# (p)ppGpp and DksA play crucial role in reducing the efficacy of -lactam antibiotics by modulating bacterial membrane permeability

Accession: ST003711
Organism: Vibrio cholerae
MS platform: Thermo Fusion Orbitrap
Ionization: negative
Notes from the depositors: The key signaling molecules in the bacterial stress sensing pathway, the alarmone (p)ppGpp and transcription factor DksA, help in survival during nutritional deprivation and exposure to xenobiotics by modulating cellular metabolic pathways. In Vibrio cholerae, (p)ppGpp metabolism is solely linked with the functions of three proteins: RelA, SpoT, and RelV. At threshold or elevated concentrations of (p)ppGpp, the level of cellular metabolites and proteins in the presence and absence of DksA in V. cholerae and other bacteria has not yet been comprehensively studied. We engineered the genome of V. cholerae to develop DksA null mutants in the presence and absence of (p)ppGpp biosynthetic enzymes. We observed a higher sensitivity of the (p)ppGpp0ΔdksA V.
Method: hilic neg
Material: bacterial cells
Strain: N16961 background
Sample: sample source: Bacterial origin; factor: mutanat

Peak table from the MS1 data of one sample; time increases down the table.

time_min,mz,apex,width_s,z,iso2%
12.23,124.0515,4.8e3,28,-,-
12.23,402.7556,4.8e3,119,-,-
12.26,264.8428,9.7e3,12,-,-
12.26,468.8678,6.3e3,278,-,-
12.26,248.8688,5.1e3,204,-,-
12.32,394.8595,1.3e4,491,-,-
12.32,482.7610,5.0e3,39,-,-
12.38,604.7828,4.8e3,19,-,-
12.40,143.0712,3.9e4,99,-,-
12.40,354.8411,4.9e3,55,-,-
12.43,101.0242,5.4e4,14,-,-
12.43,532.8419,6.2e3,133,-,-
12.43,134.9444,5.9e3,41,-,-
12.46,171.1026,4.1e4,85,-,-
12.46,115.0399,4.0e4,11,-,-
12.46,428.7918,7.7e3,87,-,-
12.46,458.9097,4.9e3,12,-,-
12.52,144.1110,3.1e4,60,-,-
12.55,74.0246,1.2e4,730,-,-
12.55,125.8998,4.7e3,41,-,-
12.55,232.9755,4.7e3,67,-,-
12.58,352.2132,4.6e3,62,-,-
12.61,98.9667,5.1e4,147,-,-
12.64,127.0011,4.0e4,67,-,-
12.64,137.0243,8.2e3,438,-,-
12.64,387.2755,5.0e3,97,-,-
12.67,115.0399,3.5e4,9,-,-
12.67,508.7996,4.7e3,26,-,-
12.70,640.7204,5.2e3,35,-,-
12.73,318.8644,5.6e3,57,-,-
12.73,215.0328,5.3e3,96,-,-
12.73,176.9810,5.2e3,49,-,-
12.73,312.8488,4.7e3,74,-,-
12.79,646.7936,6.8e3,30,-,-
12.79,372.8127,5.9e3,287,-,-
12.82,140.0351,5.6e3,110,-,-
12.82,135.0310,5.6e3,18,-,-
12.88,101.0242,5.2e4,25,-,-
12.90,75.0086,3.6e4,243,-,-
12.90,134.0471,3.5e4,50,-,-
12.93,476.8815,5.1e3,53,-,-
12.93,120.9276,4.6e3,131,-,-
12.99,115.0399,4.3e4,48,-,-
12.99,588.7510,6.9e3,53,-,-
12.99,180.0877,5.3e3,92,-,-
13.02,123.0279,6.4e3,276,-,-
13.05,143.0712,4.0e4,41,-,-
13.05,320.7469,5.9e3,248,-,-
13.05,96.9599,5.2e3,214,-,-
13.05,262.9553,4.9e3,115,-,-
13.08,108.0201,6.4e3,55,-,-
13.08,194.9556,6.3e3,67,-,-
13.08,129.0304,6.1e3,32,-,-
13.11,112.0402,5.7e3,127,-,-
13.11,125.9000,4.7e3,28,-,-
13.17,124.0515,6.1e3,16,-,-
13.17,492.8555,4.9e3,59,-,-
13.17,558.8923,4.7e3,21,-,-
13.17,132.0202,4.6e3,339,-,-
13.20,101.0242,4.9e4,18,-,-
13.23,240.7982,5.4e3,190,-,-
13.26,83.0249,4.5e4,39,-,-
13.26,272.9697,4.8e3,81,-,-
13.29,98.0246,3.2e4,216,-,-
13.29,107.0249,7.9e3,30,-,-
13.29,134.0358,7.4e3,45,-,-
13.29,148.0515,6.1e3,347,-,-
13.29,121.0405,5.7e3,67,-,-
13.32,75.0086,3.6e4,20,-,-
13.32,169.0618,5.1e3,30,-,-
13.32,270.2158,5.0e3,159,-,-
13.35,129.0556,4.0e4,29,-,-
13.35,134.8945,3.3e4,314,-,-
13.35,368.8358,3.0e4,737,-,-
13.38,136.0515,7.6e3,273,-,-
13.38,460.7972,7.4e3,122,-,-
13.41,564.7899,9.9e3,232,-,-
13.44,159.9922,6.0e3,315,-,-
13.44,158.0821,5.0e3,200,-,-
13.47,138.0307,5.5e3,50,-,-
13.53,466.8129,1.5e4,456,-,-
13.53,135.0310,5.4e3,21,-,-
13.53,664.7645,4.9e3,32,-,-
13.53,232.9756,4.8e3,41,-,-
13.53,202.0289,4.7e3,37,-,-
13.53,177.0920,4.7e3,224,-,-
13.56,137.0355,1.4e4,709,-,-
13.56,490.9148,7.7e3,14,-,-
13.59,518.6983,4.9e3,30,-,-
13.61,588.7513,6.8e3,16,-,-
13.67,484.8418,6.1e3,32,-,-
13.67,155.0461,5.4e3,209,-,-
13.70,322.7441,5.9e3,152,-,-
13.70,111.0450,5.3e3,64,-,-
13.70,670.8375,5.2e3,32,-,-
13.73,134.0471,3.5e4,16,-,-
13.76,72.0089,5.6e3,170,-,-
13.76,404.8124,4.7e3,115,-,-
13.76,221.0668,4.7e3,172,-,-
13.79,113.0606,5.6e3,64,-,-
